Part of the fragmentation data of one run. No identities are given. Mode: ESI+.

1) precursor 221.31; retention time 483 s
High: m/z 221.31, 202.00, 196.63
Mid: m/z 202.08, 201.92, 196.71, 196.55, 73.58
Low: m/z 196.68, 196.58, 89.97, 87.39, 87.37, 82.99

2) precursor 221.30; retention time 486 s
High: m/z 221.31, 202.00
Mid: m/z 196.71, 196.63, 196.55, 87.39, 73.58
Low: m/z 172.92, 92.11, 86.19, 83.00, 80.06, 79.07, 65.89

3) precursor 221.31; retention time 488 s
High: m/z 221.31, 202.00
Mid: m/z 196.71, 196.63, 196.55, 73.58
Low: m/z 140.53, 87.39, 83.00, 74.92, 61.39, 53.97, 50.92

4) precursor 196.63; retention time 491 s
High: m/z 196.62, 73.58, 55.33
Mid: m/z 196.70, 196.54, 183.58, 87.39, 83.00, 57.55
Low: m/z 93.93, 89.93

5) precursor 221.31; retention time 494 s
High: m/z 221.30, 202.00
Mid: m/z 196.71, 196.63, 196.55, 73.58
Low: m/z 183.57, 182.85, 155.46, 102.12, 87.39, 87.37, 83.00, 81.00

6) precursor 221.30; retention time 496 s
High: m/z 221.30, 202.00
Mid: m/z 202.08, 201.92, 196.71, 196.63, 196.55, 73.58
Low: m/z 196.68, 196.66, 196.58, 87.39, 83.00, 73.58

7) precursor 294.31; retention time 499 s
High: m/z 294.32, 221.30, 202.00
Mid: m/z 202.08, 201.91, 196.71, 196.63, 196.58, 196.55
Low: m/z 267.15, 196.73, 196.68, 87.39, 83.00

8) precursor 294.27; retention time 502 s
High: m/z 294.27, 221.30, 202.00, 196.62
Mid: m/z 202.08, 196.70, 196.54, 73.57
Low: m/z 267.15, 258.03, 183.50, 95.50, 87.39, 82.99

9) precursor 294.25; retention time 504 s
High: m/z 294.27, 221.29, 202.00
Mid: m/z 202.08, 201.92, 196.70, 196.63, 196.58, 196.55, 73.57
Low: m/z 196.67, 196.61, 87.39, 83.00

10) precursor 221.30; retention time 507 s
High: m/z 221.31, 202.00
Mid: m/z 196.70, 196.62, 196.54, 73.57
Low: m/z 221.27, 183.63, 183.34, 107.51, 105.95, 87.39, 85.90, 83.00

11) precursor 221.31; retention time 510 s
High: m/z 221.31, 202.00, 196.63
Mid: m/z 202.08, 201.92, 196.71, 196.55, 73.58
Low: m/z 221.34, 221.29, 196.58, 87.39, 73.58, 73.57

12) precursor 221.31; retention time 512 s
High: m/z 221.32, 202.00
Mid: m/z 202.08, 201.92, 196.71, 196.63, 196.58, 196.55, 73.58
Low: m/z 196.73, 196.68, 87.41, 87.39, 83.00

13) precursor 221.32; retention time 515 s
High: m/z 221.32, 202.00
Mid: m/z 196.70, 196.62, 196.54, 73.58
Low: m/z 183.48, 145.04, 142.99, 125.13, 105.14, 87.39, 83.00, 54.42

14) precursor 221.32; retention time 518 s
High: m/z 221.32, 202.00
Mid: m/z 201.92, 196.70, 196.62, 196.54, 73.58
Low: m/z 213.54, 183.88, 168.90, 87.41, 87.39, 83.00, 65.95

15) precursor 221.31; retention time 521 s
High: m/z 221.32, 202.00
Mid: m/z 196.70, 196.62, 73.58
Low: m/z 183.54, 149.97, 113.08, 97.41, 87.39, 83.00, 52.31

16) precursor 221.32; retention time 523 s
High: m/z 221.32, 202.00
Mid: m/z 196.70, 196.62, 196.54, 73.57
Low: m/z 218.98, 190.77, 113.92, 89.94, 87.39, 83.00, 67.06, 60.03

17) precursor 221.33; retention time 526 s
High: m/z 221.33, 202.00
Mid: m/z 202.08, 201.92, 196.70, 196.62, 196.54, 73.57
Low: m/z 196.67, 196.57, 87.41, 87.39, 83.00, 73.56

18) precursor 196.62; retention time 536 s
High: m/z 196.62, 196.54, 73.57, 55.33
Mid: m/z 196.70, 183.50, 171.93, 87.39, 83.00, 73.55
Low: m/z 77.02, 74.00

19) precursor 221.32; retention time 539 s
High: m/z 221.32, 202.00
Mid: m/z 201.91, 196.70, 196.62, 196.54, 73.58
Low: m/z 183.51, 183.22, 109.94, 94.03, 87.41, 87.39, 83.00

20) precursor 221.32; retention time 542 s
High: m/z 221.31, 202.00
Mid: m/z 202.08, 201.91, 196.70, 196.62, 196.57, 196.54, 73.57
Low: m/z 196.67, 183.51, 87.39, 83.00, 73.58

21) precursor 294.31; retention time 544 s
High: m/z 294.31, 221.32, 202.00
Mid: m/z 202.08, 201.92, 196.70, 196.62, 196.57, 196.54, 73.58
Low: m/z 294.28, 202.02, 87.39, 83.00

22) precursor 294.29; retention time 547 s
High: m/z 294.30, 221.32, 202.00
Mid: m/z 294.33, 202.08, 201.92, 196.70, 196.62, 196.57, 196.54
Low: m/z 294.36, 196.66, 87.39, 83.00

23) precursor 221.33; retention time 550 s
High: m/z 221.34, 202.00
Mid: m/z 202.08, 201.91, 196.70, 196.62, 196.57, 196.54, 73.58
Low: m/z 196.67, 196.64, 87.39, 83.00, 73.58

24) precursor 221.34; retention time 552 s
High: m/z 221.34, 202.00
Mid: m/z 202.08, 201.91, 196.70, 196.62, 196.54, 73.58
Low: m/z 183.50, 182.85, 88.44, 87.39, 83.00, 50.51

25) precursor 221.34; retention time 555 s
High: m/z 221.33, 201.99
Mid: m/z 196.70, 196.62, 196.54, 73.58
Low: m/z 206.81, 183.50, 110.01, 89.00, 87.39, 83.00, 73.57, 62.96

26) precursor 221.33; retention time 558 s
High: m/z 221.33, 201.99
Mid: m/z 196.70, 196.62, 196.54, 73.58
Low: m/z 213.20, 202.76, 183.50, 183.07, 153.92, 100.99, 87.39, 83.00

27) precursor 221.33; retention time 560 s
High: m/z 221.33, 201.99
Mid: m/z 202.08, 201.91, 196.70, 196.62, 196.57, 196.54, 87.39, 73.58, 73.58
Low: m/z 221.29, 196.67, 83.00

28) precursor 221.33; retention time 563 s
High: m/z 221.33, 201.99
Mid: m/z 196.69, 196.62, 196.53, 73.58
Low: m/z 196.78, 196.32, 183.28, 87.38, 83.00

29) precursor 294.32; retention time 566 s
High: m/z 294.31, 221.33, 202.00
Mid: m/z 196.69, 196.61, 196.53, 73.58
Low: m/z 183.50, 183.07, 167.79, 140.47, 122.15, 87.38, 83.00

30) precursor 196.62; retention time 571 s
High: m/z 196.62, 196.54, 73.58, 55.33
Mid: m/z 196.70, 196.66, 196.57, 183.28, 182.78, 87.41, 87.38, 87.36, 83.00, 73.58

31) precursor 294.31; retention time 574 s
High: m/z 294.30, 221.32, 201.99, 196.62
Mid: m/z 196.70, 196.54, 73.57
Low: m/z 196.49, 183.92, 183.50, 172.91, 102.77, 87.39, 83.00

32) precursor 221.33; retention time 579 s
High: m/z 221.33, 201.99
Mid: m/z 202.08, 201.91, 196.70, 196.62, 196.54, 73.58
Low: m/z 196.67, 196.64, 196.57, 87.41, 87.39, 82.99

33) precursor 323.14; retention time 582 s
High: m/z 294.35, 277.13, 221.33, 202.00
Mid: m/z 294.32, 205.10, 202.08, 201.91, 196.70, 196.62, 196.54, 188.07
Low: m/z 196.66, 196.57

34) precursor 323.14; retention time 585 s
High: m/z 294.30, 277.13, 221.33, 202.00
Mid: m/z 205.10, 202.08, 201.91, 196.70, 196.62, 196.54, 188.07
Low: m/z 196.67, 196.57, 87.39

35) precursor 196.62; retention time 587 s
High: m/z 196.62, 196.54, 73.57, 55.33
Mid: m/z 196.70, 196.67, 196.57, 183.43, 182.86, 95.09, 87.39, 83.00, 79.33, 54.53

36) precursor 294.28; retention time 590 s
High: m/z 294.29, 221.31, 202.00, 196.62
Mid: m/z 196.70, 196.54, 73.57
Low: m/z 278.44, 221.39, 183.44, 140.19, 87.98, 87.39, 83.00

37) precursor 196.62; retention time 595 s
High: m/z 196.62, 73.58, 55.33
Mid: m/z 196.72, 196.70, 196.67, 196.57, 196.54, 196.49, 147.68, 87.39, 87.36, 82.99, 73.58

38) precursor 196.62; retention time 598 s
High: m/z 196.62, 73.58, 55.33
Mid: m/z 196.70, 196.67, 196.65, 196.57, 196.54, 183.44, 87.39, 87.37, 82.99, 73.59, 73.59

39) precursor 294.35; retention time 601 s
High: m/z 221.31, 202.00, 196.62
Mid: m/z 294.36, 294.33, 294.30, 202.08, 201.92, 196.70, 196.54, 73.58, 73.57
Low: m/z 196.57, 82.99

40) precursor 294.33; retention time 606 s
High: m/z 294.33, 221.32, 201.99
Mid: m/z 196.70, 196.62, 196.54, 73.58
Low: m/z 246.91, 196.77, 182.86, 158.92, 89.93, 87.39, 83.00

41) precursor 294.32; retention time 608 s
High: m/z 294.33, 221.32, 202.00
Mid: m/z 196.70, 196.62, 73.58
Low: m/z 275.30, 270.55, 203.46, 193.22, 183.22, 140.97, 87.39, 82.99

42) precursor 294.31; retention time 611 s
High: m/z 294.33, 221.32, 202.00
Mid: m/z 196.71, 196.63, 196.55, 87.39
Low: m/z 178.26, 155.55, 147.69, 125.93, 124.65, 116.81, 82.99

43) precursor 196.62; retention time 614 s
High: m/z 196.62, 73.58, 55.33
Mid: m/z 196.70, 196.67, 196.61, 196.57, 196.54, 99.80, 89.73, 87.41, 87.39, 83.85, 82.99

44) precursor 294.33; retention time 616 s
High: m/z 294.33, 221.32, 202.00, 196.62
Mid: m/z 196.70, 196.54, 73.58
Low: m/z 294.21, 233.45, 182.87, 175.33, 87.41, 87.39, 82.99

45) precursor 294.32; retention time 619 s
High: m/z 294.30, 221.32, 202.00
Mid: m/z 196.70, 196.62, 196.54, 73.58
Low: m/z 251.87, 183.51, 182.90, 110.14, 89.73, 87.38, 82.99

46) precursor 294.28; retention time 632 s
High: m/z 294.30, 221.30, 202.00, 196.62
Mid: m/z 202.08, 201.92, 196.70, 196.54, 73.58
Low: m/z 294.21, 183.30, 96.14, 87.39, 82.99

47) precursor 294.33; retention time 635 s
High: m/z 294.33, 221.31, 202.00
Mid: m/z 202.09, 201.92, 196.62, 196.54, 73.58
Low: m/z 155.07, 135.59, 87.39, 82.99, 75.85, 73.58

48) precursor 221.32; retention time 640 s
High: m/z 221.32, 202.00, 196.62
Mid: m/z 202.09, 201.92, 196.70, 196.54, 73.59
Low: m/z 221.34, 196.67, 196.57, 87.41, 87.39, 82.99

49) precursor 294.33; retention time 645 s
High: m/z 294.32, 221.32, 202.00
Mid: m/z 196.71, 196.63, 196.58, 73.58
Low: m/z 270.26, 249.73, 208.15, 183.51, 183.08, 87.39, 82.99

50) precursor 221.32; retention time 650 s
High: m/z 221.33, 202.00
Mid: m/z 196.70, 196.62, 196.54, 73.58
Low: m/z 208.11, 183.52, 146.92, 87.39, 82.99, 53.02

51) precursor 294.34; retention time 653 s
High: m/z 294.27, 221.31, 202.00, 196.62
Mid: m/z 202.08, 201.92, 196.54, 87.39, 73.57
Low: m/z 200.03, 196.70, 183.23, 140.52, 82.99

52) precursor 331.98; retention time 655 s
High: m/z 294.34, 221.31, 202.00, 196.62
Mid: m/z 331.97, 202.08, 201.92, 196.70, 196.57, 196.54, 87.39
Low: m/z 294.30, 196.67, 82.99

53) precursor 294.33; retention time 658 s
High: m/z 294.34, 221.32, 202.00
Mid: m/z 202.09, 201.92, 196.63, 196.58, 73.59
Low: m/z 221.35, 196.71, 196.67, 196.55, 87.39, 82.99

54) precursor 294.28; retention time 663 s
High: m/z 294.33, 221.30, 202.00
Mid: m/z 196.70, 196.62, 196.54, 73.58
Low: m/z 187.45, 183.51, 140.09, 126.03, 120.90, 87.39, 82.99

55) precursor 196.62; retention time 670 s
High: m/z 196.70, 196.62, 196.54, 73.58, 55.33
Mid: m/z 196.68, 196.61, 196.57, 183.51, 87.41, 87.39, 82.99, 73.58, 55.33

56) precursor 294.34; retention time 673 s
High: m/z 294.33, 221.31, 202.00
Mid: m/z 196.70, 196.62, 196.54, 73.58
Low: m/z 183.52, 165.87, 111.10, 94.56, 87.39, 82.99, 76.74

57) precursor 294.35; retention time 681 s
High: m/z 294.34, 221.31, 202.00
Mid: m/z 202.09, 201.92, 196.70, 196.62, 196.54, 73.59
Low: m/z 221.33, 196.67, 196.58, 87.39, 82.99

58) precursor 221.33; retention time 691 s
High: m/z 221.33, 202.00
Mid: m/z 196.70, 196.62, 196.54, 73.58
Low: m/z 166.16, 116.32, 97.07, 89.95, 87.39, 83.00, 76.93, 66.72

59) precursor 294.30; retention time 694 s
High: m/z 294.29, 221.33, 202.00
Mid: m/z 202.08, 201.92, 196.71, 196.63, 196.55, 73.57
Low: m/z 294.26, 221.40, 196.58, 87.39, 83.00

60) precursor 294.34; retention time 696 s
High: m/z 294.33, 221.34, 202.00
Mid: m/z 196.70, 196.62, 196.54
Low: m/z 271.94, 244.02, 215.81, 183.49, 140.46, 87.39, 87.37, 82.99

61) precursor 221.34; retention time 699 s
High: m/z 221.34, 202.00
Mid: m/z 196.70, 196.62, 196.54, 73.58
Low: m/z 214.77, 183.49, 175.12, 110.95, 99.85, 87.39, 83.00, 50.01

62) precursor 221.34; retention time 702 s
High: m/z 221.34, 202.00, 196.63
Mid: m/z 202.08, 201.92, 196.71, 196.55, 73.58
Low: m/z 196.67, 196.58, 87.39, 83.00, 73.58, 73.57

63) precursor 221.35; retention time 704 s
High: m/z 221.34, 202.00
Mid: m/z 196.71, 196.63, 196.55, 73.58
Low: m/z 188.77, 151.89, 89.89, 87.39, 82.99, 53.21

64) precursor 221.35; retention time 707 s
High: m/z 221.35, 202.00
Mid: m/z 202.09, 201.92, 196.71, 196.63, 196.58, 196.55, 73.58
Low: m/z 196.68, 196.53, 87.39, 83.00, 73.57

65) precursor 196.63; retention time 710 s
High: m/z 196.70, 196.62, 196.54, 73.57, 55.33
Mid: m/z 196.67, 196.58, 196.52, 183.47, 87.39, 87.37, 82.99, 73.58, 73.57

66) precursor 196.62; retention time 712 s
High: m/z 196.70, 196.62, 73.58, 55.34
Mid: m/z 196.67, 196.65, 196.57, 196.54, 183.40, 89.89, 87.41, 87.39, 87.36, 83.00

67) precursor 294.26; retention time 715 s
High: m/z 294.30, 221.35, 202.00
Mid: m/z 202.09, 201.92, 196.70, 196.62, 196.54
Low: m/z 196.67, 196.61, 196.58, 87.39, 87.36, 83.00

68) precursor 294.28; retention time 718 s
High: m/z 294.31, 221.35, 202.00
Mid: m/z 202.09, 201.92, 196.70, 196.62, 196.54, 73.58
Low: m/z 87.39, 87.03, 83.00, 79.93, 76.83

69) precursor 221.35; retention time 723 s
High: m/z 221.35, 202.00
Mid: m/z 202.08, 201.92, 196.70, 196.62, 196.54, 87.39, 73.58
Low: m/z 221.37, 196.67, 196.61, 196.58, 83.00

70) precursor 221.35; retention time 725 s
High: m/z 221.35, 202.00
Mid: m/z 196.70, 196.62, 196.54, 87.39, 73.58
Low: m/z 189.97, 183.48, 165.20, 99.88, 87.36, 83.00, 65.93

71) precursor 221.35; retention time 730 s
High: m/z 221.35, 202.00
Mid: m/z 201.92, 196.70, 196.62, 196.54, 73.58
Low: m/z 201.83, 183.50, 140.01, 134.88, 87.39, 84.34, 83.00

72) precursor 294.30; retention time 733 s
High: m/z 294.30, 221.35, 202.00
Mid: m/z 294.33, 202.09, 201.92, 196.70, 196.62, 196.54
Low: m/z 196.67, 196.57, 183.50, 87.39, 83.00

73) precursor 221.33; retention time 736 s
High: m/z 221.34, 202.00
Mid: m/z 202.09, 201.92, 196.70, 196.62, 196.54, 73.58
Low: m/z 196.67, 196.57, 87.39, 87.36, 83.00, 73.57

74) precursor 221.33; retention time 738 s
High: m/z 221.34, 202.00, 196.62
Mid: m/z 202.09, 201.92, 196.70, 196.67, 196.54, 73.58
Low: m/z 196.57, 196.49, 87.39, 83.00, 73.57

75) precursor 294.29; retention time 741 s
High: m/z 294.29, 221.34, 202.00
Mid: m/z 196.70, 196.62, 196.54, 73.57
Low: m/z 239.50, 191.14, 183.51, 163.95, 105.25, 87.39, 83.00

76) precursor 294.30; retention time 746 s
High: m/z 294.32, 221.34, 202.00
Mid: m/z 196.70, 196.62, 196.54, 73.58
Low: m/z 243.18, 223.11, 222.14, 183.50, 87.39, 83.00

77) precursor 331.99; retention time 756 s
High: m/z 294.33, 221.33, 202.01
Mid: m/z 331.98, 196.69, 196.61, 196.53
Low: m/z 312.03, 246.82, 216.80, 151.26, 97.69, 87.41, 87.38

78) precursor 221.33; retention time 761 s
High: m/z 221.34, 202.01
Mid: m/z 202.09, 201.92, 196.70, 196.62, 196.57, 196.54, 73.58
Low: m/z 221.36, 196.67, 87.39, 73.58, 73.57

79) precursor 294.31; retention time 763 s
High: m/z 294.31, 221.33, 202.01
Mid: m/z 196.70, 196.62, 196.54, 73.58
Low: m/z 229.79, 115.14, 102.18, 100.04, 87.39, 82.99, 71.00

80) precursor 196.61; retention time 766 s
High: m/z 196.62, 55.33
Mid: m/z 196.72, 196.70, 196.67, 196.57, 196.54, 196.49, 183.29, 87.39, 87.36, 82.99, 73.58, 73.58

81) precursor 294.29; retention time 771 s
High: m/z 294.28, 221.35, 202.00, 196.62
Mid: m/z 196.70, 196.54, 73.57
Low: m/z 221.42, 183.49, 105.85, 87.39, 83.00

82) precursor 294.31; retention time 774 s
High: m/z 294.28, 221.34, 202.00
Mid: m/z 202.09, 201.92, 196.70, 196.62, 196.54, 73.57
Low: m/z 270.57, 183.49, 90.96, 87.39, 83.00

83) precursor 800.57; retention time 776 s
High: m/z 294.32, 221.34
Mid: m/z 786.47, 331.99
Low: m/z 562.20, 561.80, 561.04, 559.87, 559.51, 359.46, 323.26, 312.03, 294.35, 221.31

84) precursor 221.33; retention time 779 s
High: m/z 221.32, 202.01, 196.62
Mid: m/z 202.09, 201.92, 196.70, 196.57, 196.54, 73.58
Low: m/z 196.67, 183.49, 87.39, 87.36, 82.99

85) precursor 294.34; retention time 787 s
High: m/z 294.33, 221.34, 202.00
Mid: m/z 202.09, 196.70, 196.62, 196.54
Low: m/z 183.41, 182.76, 126.27, 91.71, 87.39, 86.30, 83.00

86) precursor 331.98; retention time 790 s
High: m/z 294.34, 221.33, 202.01
Mid: m/z 331.97, 202.09, 201.92, 196.70, 196.62, 196.54
Low: m/z 294.38, 196.67, 196.57, 87.39, 82.99

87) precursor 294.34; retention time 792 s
High: m/z 294.33, 221.35, 202.01
Mid: m/z 196.70, 196.62, 196.54, 73.58
Low: m/z 232.63, 196.03, 183.48, 103.54, 89.89, 87.39, 82.99

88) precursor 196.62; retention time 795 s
High: m/z 196.62, 73.59, 55.34
Mid: m/z 196.70, 183.42, 98.35, 93.23, 89.89, 87.39, 82.99, 51.94
Low: m/z 186.18, 156.02

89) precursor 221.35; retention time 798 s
High: m/z 221.35, 202.01
Mid: m/z 202.09, 201.92, 196.70, 196.62, 196.54, 73.58
Low: m/z 221.33, 196.67, 196.66, 196.58, 87.39, 83.00

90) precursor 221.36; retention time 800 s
High: m/z 221.36, 202.00, 196.62
Mid: m/z 202.09, 201.92, 196.70, 196.54, 73.57
Low: m/z 196.67, 196.65, 196.57, 87.39, 83.00, 73.58

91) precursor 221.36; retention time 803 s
High: m/z 221.36, 202.01
Mid: m/z 196.70, 196.62, 196.54, 73.59, 73.58
Low: m/z 185.93, 183.27, 87.39, 87.36, 86.73, 83.00, 57.99

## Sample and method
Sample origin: Actinomycetes
Study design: Actinomycete strains were extracted with different solvents and profiled by LC-MS/MS to mine peptides and other novel compounds. The design compares extracts of several strains and extraction fractions.
Title: T ISH SEVEN STRAIN MODELLING
Accession: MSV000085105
